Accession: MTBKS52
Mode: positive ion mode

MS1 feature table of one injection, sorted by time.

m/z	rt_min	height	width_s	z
534.490	15.58	3.6e1	8	-
541.209	15.58	2.6e1	6	-
492.454	15.58	2.0e1	13	-
109.518	15.58	1.5e1	6	-
523.510	15.58	1.4e1	4	-
533.492	15.58	1.3e1	4	-
357.278	15.58	1.1e1	4	-
142.994	15.59	3.4e1	11	-
182.190	15.59	2.4e1	8	-
167.989	15.59	1.7e1	12	-
136.025	15.59	1.6e1	11	-
654.622	15.59	1.3e1	7	-
576.553	15.59	4.6e1	16	-
536.519	15.59	4.4e1	23	-
575.534	15.59	1.7e1	8	-
656.610	15.59	1.5e1	5	-
102.131	15.59	1.4e1	6	-
637.640	15.59	1.2e1	8	-
568.575	15.60	3.8e1	5	-
154.993	15.60	2.3e1	9	-
539.536	15.60	2.1e1	4	-
100.961	15.60	2.0e1	9	-
109.023	15.60	1.6e1	7	-
644.618	15.60	1.6e1	5	-
241.887	15.61	5.3e1	11	-
566.559	15.61	5.3e1	7	-
243.890	15.61	4.7e1	6	-
138.982	15.61	4.3e1	5	-
634.622	15.61	2.7e1	7	-
577.541	15.61	1.6e1	11	-
586.512	15.61	1.5e1	3	-
633.621	15.62	2.2e1	6	-
467.285	15.62	1.6e1	2	-
928.243	15.62	1.5e1	4	-
341.928	15.63	3.1e1	6	-
537.517	15.63	1.9e1	9	-
618.417	15.64	4.3e1	7	-
634.402	15.64	2.4e1	4	-
624.626	15.64	2.3e1	4	-
357.260	15.64	2.1e1	5	-
